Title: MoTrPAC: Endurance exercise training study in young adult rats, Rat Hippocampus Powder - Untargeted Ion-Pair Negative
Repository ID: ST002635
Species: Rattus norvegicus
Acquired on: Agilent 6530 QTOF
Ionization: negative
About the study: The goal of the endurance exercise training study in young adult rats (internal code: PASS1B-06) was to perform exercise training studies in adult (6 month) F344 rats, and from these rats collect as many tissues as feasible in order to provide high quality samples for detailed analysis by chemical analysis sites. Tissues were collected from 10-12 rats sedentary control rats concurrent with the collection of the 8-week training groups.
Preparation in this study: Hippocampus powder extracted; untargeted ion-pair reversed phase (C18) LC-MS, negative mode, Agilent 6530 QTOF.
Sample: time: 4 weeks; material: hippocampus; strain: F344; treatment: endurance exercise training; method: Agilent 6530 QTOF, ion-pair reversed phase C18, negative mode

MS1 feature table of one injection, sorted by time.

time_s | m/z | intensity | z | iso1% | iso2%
948 | 231.944 | 2.0e3 | - | - | -
948 | 868.562 | 1.2e3 | - | - | -
949 | 465.320 | 2.1e3 | - | - | -
950 | 506.327 | 1.9e3 | - | - | -
950 | 434.214 | 1.5e3 | - | - | -
950 | 491.322 | 1.1e3 | - | - | -
951 | 389.300 | 4.2e3 | - | - | -
951 | 569.357 | 3.9e3 | 1 | 34 | -
951 | 349.236 | 3.4e3 | - | - | -
951 | 352.211 | 3.2e3 | - | - | -
951 | 329.249 | 3.0e3 | - | - | -
951 | 566.383 | 1.9e3 | - | - | -
952 | 596.358 | 2.3e3 | 1 | 45 | -
952 | 1032.368 | 1.9e3 | 1 | 61 | 41
952 | 610.373 | 1.9e3 | - | - | -
952 | 877.500 | 1.4e3 | - | - | -
952 | 328.197 | 1.2e3 | - | - | -
953 | 255.233 | 2.8e3 | - | - | -
953 | 611.371 | 2.0e3 | - | - | -
953 | 712.440 | 1.5e3 | - | - | -
953 | 878.502 | 1.3e3 | - | - | -
954 | 715.415 | 3.3e3 | 1 | 54 | -
954 | 283.264 | 1.7e3 | - | - | -
954 | 390.226 | 1.1e3 | - | - | -
956 | 990.175 | 3.8e3 | 1 | 37 | -
956 | 552.353 | 2.2e3 | - | - | -
956 | 701.400 | 2.0e3 | 1 | 41 | -
956 | 553.360 | 1.4e3 | - | - | -
957 | 562.313 | 4.5e3 | 1 | 37 | -
957 | 1075.152 | 3.1e3 | 1 | 36 | -
957 | 1160.130 | 2.6e3 | 1 | 53 | -
957 | 574.334 | 1.4e3 | - | - | -
957 | 1012.182 | 1.4e3 | - | - | -
957 | 647.292 | 1.4e3 | - | - | -
957 | 826.488 | 1.1e3 | - | - | -
958 | 905.197 | 3.8e3 | 1 | 47 | -
958 | 562.357 | 1.9e3 | 1 | 49 | -
958 | 437.267 | 1.1e3 | - | - | -
959 | 1003.674 | 2.3e3 | 1 | 67 | -
959 | 1173.628 | 1.7e3 | - | - | -
959 | 789.445 | 1.6e3 | - | - | -
959 | 644.317 | 1.2e3 | - | - | -
960 | 1193.692 | 4.6e3 | 1 | 54 | 21
960 | 1181.198 | 2.5e3 | 1 | 38 | -
960 | 752.333 | 2.0e3 | 1 | 57 | 37
960 | 1088.650 | 1.6e3 | - | - | -
960 | 837.310 | 1.6e3 | - | - | -
960 | 746.382 | 1.3e3 | - | - | -
961 | 749.358 | 2.1e3 | - | - | -
961 | 568.362 | 1.4e3 | - | - | -
961 | 898.508 | 1.4e3 | - | - | -
962 | 618.433 | 3.6e3 | 1 | 53 | -
962 | 860.598 | 3.3e3 | 1 | 44 | -
962 | 501.242 | 3.2e3 | - | - | -
962 | 863.573 | 3.1e3 | 1 | 55 | -
962 | 507.191 | 2.7e3 | - | - | -
962 | 305.249 | 2.6e3 | - | - | -
962 | 583.469 | 2.0e3 | 1 | 47 | -
962 | 948.550 | 1.8e3 | - | - | -
962 | 508.340 | 1.4e3 | - | - | -
962 | 1051.514 | 1.2e3 | 1 | 56 | -
962 | 824.598 | 1.2e3 | - | - | -
962 | 697.462 | 1.2e3 | - | - | -
962 | 834.336 | 1.1e3 | - | - | -
963 | 504.216 | 4.3e3 | 1 | 25 | -
963 | 437.145 | 2.0e3 | - | - | -
963 | 586.219 | 1.9e3 | - | - | -
963 | 945.576 | 1.8e3 | - | - | -
963 | 589.194 | 1.7e3 | - | - | -
963 | 893.679 | 1.5e3 | - | - | -
963 | 923.864 | 1.3e3 | - | - | -
963 | 306.253 | 1.3e3 | - | - | -
964 | 425.188 | 4.4e3 | - | - | -
964 | 811.676 | 2.7e3 | 1 | 56 | -
964 | 700.434 | 1.8e3 | 1 | 48 | -
964 | 506.325 | 1.7e3 | - | - | -
964 | 588.360 | 1.6e3 | - | - | -
964 | 580.360 | 1.4e3 | 1 | 35 | -
964 | 592.169 | 1.3e3 | - | - | -
965 | 608.393 | 4.0e3 | 1 | 47 | -
965 | 554.348 | 1.1e3 | - | - | -
966 | 696.349 | 1.4e3 | - | - | -
966 | 866.300 | 1.3e3 | 1 | 44 | -
966 | 924.868 | 1.3e3 | - | - | -
966 | 812.507 | 1.1e3 | - | - | -
967 | 586.530 | 1.6e3 | - | - | -
967 | 528.474 | 1.5e3 | - | - | -
969 | 732.453 | 1.7e3 | 1 | 47 | -
969 | 644.449 | 1.5e3 | - | - | -
969 | 669.459 | 1.4e3 | - | - | -
969 | 641.475 | 1.4e3 | 1 | 39 | -
969 | 609.485 | 1.3e3 | - | - | -
969 | 495.300 | 1.2e3 | - | - | -
970 | 804.613 | 4.6e3 | 1 | 59 | -
970 | 413.268 | 2.4e3 | 1 | 28 | -
971 | 451.204 | 4.5e3 | 1 | 21 | -
971 | 670.465 | 4.0e3 | 1 | 45 | -
971 | 416.242 | 4.0e3 | - | - | -
971 | 530.233 | 3.5e3 | - | - | -
971 | 667.489 | 3.5e3 | 1 | 48 | -
971 | 635.501 | 3.4e3 | 1 | 54 | -
971 | 486.876 | 3.1e3 | - | - | -
971 | 463.159 | 2.1e3 | - | - | -
971 | 1038.018 | 1.9e3 | - | - | -
971 | 293.248 | 1.6e3 | - | - | -
971 | 536.183 | 1.4e3 | - | - | -
971 | 904.555 | 1.3e3 | - | - | -
971 | 752.466 | 1.3e3 | - | - | -
971 | 889.570 | 1.1e3 | 1 | 54 | -
972 | 527.258 | 3.0e3 | 1 | 23 | -
972 | 889.724 | 1.5e3 | 1 | 81 | -
972 | 615.210 | 1.3e3 | - | - | -
972 | 618.183 | 1.3e3 | - | - | -
972 | 612.236 | 1.2e3 | - | - | -
973 | 611.544 | 2.2e3 | - | - | -
973 | 533.207 | 2.2e3 | - | - | -
973 | 949.881 | 1.3e3 | 1 | 84 | -
976 | 974.180 | 2.5e3 | 1 | 44 | -
976 | 573.486 | 2.2e3 | 1 | 37 | -
976 | 551.505 | 2.0e3 | 1 | 53 | -
976 | 1144.135 | 1.6e3 | - | - | -
977 | 549.293 | 4.5e3 | 1 | 33 | -
977 | 634.270 | 3.8e3 | - | - | -
977 | 719.248 | 3.2e3 | 1 | 27 | -
977 | 804.225 | 2.9e3 | 1 | 37 | -
977 | 270.251 | 2.3e3 | - | - | -
977 | 1059.159 | 1.7e3 | 1 | 45 | -
978 | 351.252 | 2.8e3 | - | - | -
978 | 889.202 | 2.7e3 | - | - | -
978 | 354.226 | 2.3e3 | - | - | -
978 | 546.317 | 1.7e3 | - | - | -
978 | 418.299 | 1.1e3 | - | - | -
981 | 569.355 | 1.2e3 | - | - | -
982 | 953.042 | 2.1e3 | - | - | -
982 | 444.316 | 2.0e3 | - | - | -
982 | 492.320 | 1.9e3 | - | - | -
982 | 1049.013 | 1.6e3 | 2 | 119 | -
982 | 651.079 | 1.2e3 | - | - | -
983 | 1039.231 | 1.1e3 | - | - | -
984 | 445.369 | 1.3e3 | - | - | -
984 | 880.526 | 1.3e3 | - | - | -
985 | 443.250 | 1.8e3 | - | - | -
986 | 467.287 | 1.6e3 | 1 | 44 | -
986 | 890.526 | 1.2e3 | - | - | -
987 | 494.329 | 1.7e3 | - | - | -
987 | 913.577 | 1.4e3 | 1 | 58 | -
988 | 932.528 | 1.1e3 | - | - | -
989 | 889.522 | 1.7e3 | - | - | -
989 | 886.564 | 1.6e3 | - | - | -
989 | 729.629 | 1.4e3 | - | - | -
989 | 736.056 | 1.2e3 | - | - | -
989 | 491.326 | 1.2e3 | - | - | -
989 | 636.009 | 1.1e3 | - | - | -
990 | 861.505 | 2.2e3 | 1 | 78 | -
990 | 389.268 | 1.3e3 | - | - | -
991 | 1115.501 | 4.0e3 | 2 | 93 | -
991 | 1136.503 | 1.5e3 | 2 | 81 | -
991 | 794.572 | 1.5e3 | - | - | -
991 | 352.250 | 1.3e3 | - | - | -
992 | 392.242 | 1.5e3 | - | - | -
993 | 1083.024 | 4.7e3 | 2 | 90 | -
993 | 1157.990 | 1.8e3 | 2 | 118 | -
993 | 748.484 | 1.8e3 | - | - | -
993 | 843.557 | 1.2e3 | - | - | -
994 | 1094.014 | 2.1e3 | 2 | 104 | -
994 | 931.528 | 1.7e3 | - | - | -
995 | 820.601 | 1.2e3 | - | - | -
996 | 527.310 | 1.1e3 | - | - | -
997 | 459.328 | 2.3e3 | 1 | 40 | -
998 | 572.312 | 1.2e3 | - | - | -
998 | 851.536 | 1.1e3 | - | - | -
998 | 915.530 | 1.1e3 | - | - | -
998 | 836.510 | 1.1e3 | - | - | -
999 | 295.264 | 2.8e3 | 1 | 24 | -
999 | 878.512 | 2.2e3 | - | - | -
999 | 878.559 | 1.5e3 | - | - | -
999 | 852.502 | 1.4e3 | - | - | -
999 | 826.493 | 1.3e3 | 1 | 51 | -
999 | 964.493 | 1.2e3 | - | - | -
1000 | 823.607 | 2.9e3 | - | - | -
1000 | 835.514 | 1.3e3 | - | - | -
1001 | 992.520 | 1.2e3 | - | - | -
1002 | 907.539 | 2.3e3 | - | - | -
1002 | 900.589 | 1.1e3 | 1 | 69 | -
1003 | 399.322 | 1.4e3 | - | - | -
1004 | 417.323 | 3.4e3 | - | - | -
1004 | 729.595 | 1.7e3 | - | - | -
1004 | 410.162 | 1.3e3 | - | - | -
1004 | 1133.444 | 1.1e3 | - | - | -
1005 | 891.536 | 1.4e3 | - | - | -
1005 | 850.534 | 1.4e3 | - | - | -
1006 | 544.281 | 2.5e3 | - | - | -
1006 | 848.522 | 1.1e3 | - | - | -
1006 | 1050.480 | 1.1e3 | - | - | -
1007 | 873.573 | 1.5e3 | - | - | -
1007 | 871.574 | 1.3e3 | - | - | -
1007 | 908.541 | 1.3e3 | - | - | -
1008 | 458.332 | 1.3e3 | - | - | -
1008 | 551.033 | 1.2e3 | - | - | -
1010 | 858.541 | 1.1e3 | - | - | -
1011 | 878.521 | 3.1e3 | 1 | 54 | -
1011 | 1094.019 | 1.2e3 | 1 | 73 | -
1012 | 1045.504 | 3.0e3 | - | - | -
1012 | 333.280 | 2.0e3 | - | - | -
1012 | 933.544 | 1.3e3 | - | - | -
1012 | 669.448 | 1.2e3 | - | - | -
1012 | 760.582 | 1.1e3 | - | - | -
1013 | 794.541 | 4.7e3 | - | - | -
1013 | 797.555 | 1.6e3 | - | - | -
1015 | 900.597 | 1.5e3 | - | - | -
1015 | 545.283 | 1.3e3 | - | - | -
1015 | 830.519 | 1.2e3 | - | - | -
1015 | 931.758 | 1.2e3 | - | - | -
1015 | 923.864 | 1.1e3 | - | - | -
1016 | 1018.011 | 3.9e3 | 2 | 102 | -
1016 | 903.466 | 1.7e3 | 2 | 81 | -
1016 | 484.277 | 1.5e3 | 1 | 36 | -
1016 | 1054.230 | 1.2e3 | - | - | -
1016 | 850.528 | 1.1e3 | - | - | -
1016 | 613.384 | 1.1e3 | - | - | -
1017 | 878.513 | 2.6e3 | 1 | 54 | -
1017 | 878.557 | 1.7e3 | - | - | -
1017 | 871.587 | 1.3e3 | - | - | -
1017 | 595.994 | 1.1e3 | - | - | -
1019 | 775.589 | 1.5e3 | - | - | -
1019 | 636.426 | 1.3e3 | - | - | -
1020 | 425.276 | 4.3e3 | 1 | 41 | -
1020 | 614.251 | 2.3e3 | 1 | 51 | -
1020 | 431.226 | 2.1e3 | - | - | -
1020 | 639.398 | 1.4e3 | 1 | 62 | -
1020 | 1014.811 | 1.3e3 | 1 | 70 | -
1021 | 1011.856 | 5.0e3 | 1 | 73 | 43
1021 | 895.771 | 4.9e3 | 1 | 51 | -
1021 | 428.252 | 3.4e3 | 1 | 47 | -
1021 | 465.176 | 2.9e3 | - | - | -
1021 | 756.499 | 2.7e3 | 1 | 57 | -
1021 | 507.279 | 2.6e3 | - | - | -
1021 | 611.276 | 2.4e3 | - | - | -
1021 | 359.296 | 2.3e3 | - | - | -
1021 | 620.200 | 1.9e3 | - | - | -
1021 | 759.473 | 1.9e3 | 1 | 61 | -
1021 | 874.782 | 1.3e3 | - | - | -
1021 | 1043.876 | 1.2e3 | - | - | -
1021 | 702.204 | 1.1e3 | - | - | -
1022 | 649.527 | 4.1e3 | 1 | 54 | 38
1022 | 1029.874 | 4.0e3 | 1 | 80 | 42
1022 | 613.559 | 3.8e3 | 1 | 48 | -
1022 | 510.254 | 3.8e3 | 1 | 34 | 36
1022 | 652.503 | 3.0e3 | 1 | 58 | 48
1022 | 734.508 | 2.2e3 | 1 | 54 | -
1022 | 617.226 | 2.0e3 | - | - | -
1022 | 753.524 | 1.9e3 | 1 | 68 | -
1022 | 763.542 | 1.9e3 | - | - | -
1022 | 513.228 | 1.5e3 | - | - | -
1022 | 873.776 | 1.4e3 | - | - | -
1022 | 731.534 | 1.4e3 | 1 | 62 | -
1022 | 432.227 | 1.3e3 | - | - | -
1022 | 696.254 | 1.2e3 | - | - | -
1022 | 852.512 | 1.2e3 | - | - | -
1022 | 623.571 | 1.1e3 | - | - | -
1023 | 535.222 | 4.6e3 | - | - | -
1023 | 538.198 | 1.8e3 | - | - | -
1023 | 889.523 | 1.6e3 | 1 | 60 | -
1023 | 1069.600 | 1.6e3 | 1 | 58 | -
1023 | 841.477 | 1.4e3 | - | - | -
1023 | 961.592 | 1.2e3 | - | - | -
1025 | 958.963 | 2.8e3 | 2 | 75 | -
1025 | 947.970 | 2.7e3 | 2 | 104 | -
1025 | 835.534 | 1.5e3 | - | - | -
1025 | 938.481 | 1.4e3 | - | - | -
1026 | 817.575 | 1.8e3 | - | - | -
1027 | 593.550 | 1.1e3 | - | - | -
1028 | 391.285 | 2.7e3 | - | - | -
1028 | 957.475 | 2.5e3 | 2 | 104 | -
1028 | 394.258 | 2.0e3 | - | - | -
1028 | 615.536 | 1.9e3 | 1 | 45 | -
1028 | 572.311 | 1.8e3 | - | - | -
1028 | 874.582 | 1.4e3 | - | - | -
1029 | 1106.038 | 2.5e3 | 2 | 75 | -
1029 | 937.478 | 2.4e3 | 2 | 72 | -
1029 | 977.912 | 2.2e3 | 1 | 79 | -
1030 | 1105.037 | 3.7e3 | 2 | 106 | -
1030 | 1137.513 | 3.3e3 | 2 | 116 | -
1030 | 564.344 | 3.0e3 | 1 | 43 | -
1030 | 1180.000 | 1.7e3 | 2 | 125 | -
1031 | 713.623 | 1.5e3 | - | - | -
1031 | 476.260 | 1.2e3 | - | - | -
1032 | 1158.998 | 5.2e3 | 2 | 99 | -
1032 | 446.332 | 3.5e3 | 1 | 33 | -
1032 | 1115.017 | 1.3e3 | 2 | 125 | -
1033 | 1076.029 | 3.3e3 | 1 | 25 | -
1034 | 879.532 | 1.5e3 | - | - | -
1034 | 1097.034 | 1.4e3 | - | - | -
1035 | 409.312 | 4.1e3 | 1 | 44 | -
1035 | 873.569 | 1.8e3 | - | - | -
1035 | 734.609 | 1.6e3 | - | - | -
1035 | 882.517 | 1.1e3 | - | - | -
1035 | 1133.452 | 1.1e3 | - | - | -
1035 | 740.515 | 1.1e3 | - | - | -
1036 | 842.578 | 1.6e3 | - | - | -
1036 | 960.608 | 1.3e3 | - | - | -
1036 | 798.525 | 1.2e3 | - | - | -
1036 | 813.579 | 1.2e3 | - | - | -
1036 | 1013.508 | 1.1e3 | - | - | -
1037 | 849.533 | 2.7e3 | - | - | -
1037 | 856.567 | 2.1e3 | - | - | -
1037 | 339.200 | 1.7e3 | - | - | -
1038 | 472.346 | 3.3e3 | 1 | 35 | -
1038 | 825.607 | 1.6e3 | - | - | -
1038 | 495.301 | 1.1e3 | - | - | -
1039 | 780.566 | 2.8e3 | - | - | -
1039 | 832.567 | 1.1e3 | - | - | -
1040 | 863.491 | 2.7e3 | - | - | -
1040 | 763.542 | 2.1e3 | - | - | -
1040 | 1097.539 | 1.2e3 | - | - | -
1040 | 1087.027 | 1.2e3 | 2 | 88 | -
1040 | 879.598 | 1.2e3 | - | - | -
1040 | 919.563 | 1.2e3 | - | - | -
1041 | 1076.528 | 2.6e3 | 2 | 70 | -
1041 | 766.544 | 1.9e3 | - | - | -
1041 | 853.554 | 1.2e3 | - | - | -
1041 | 852.549 | 1.1e3 | - | - | -
1042 | 427.322 | 2.7e3 | 1 | 32 | -
1042 | 928.535 | 1.9e3 | - | - | -
1042 | 836.627 | 1.6e3 | - | - | -
1042 | 901.591 | 1.5e3 | - | - | -
1042 | 836.523 | 1.3e3 | - | - | -
1042 | 898.614 | 1.1e3 | - | - | -
1043 | 802.616 | 1.9e3 | - | - | -
1044 | 762.534 | 3.3e3 | - | - | -
1044 | 762.583 | 3.0e3 | - | - | -
1044 | 847.556 | 1.4e3 | - | - | -
1046 | 859.547 | 2.2e3 | - | - | -
1046 | 1048.470 | 1.4e3 | - | - | -
1047 | 725.624 | 1.9e3 | - | - | -
1047 | 785.588 | 1.2e3 | - | - | -
1047 | 852.497 | 1.2e3 | - | - | -
1048 | 652.597 | 4.0e3 | - | - | -
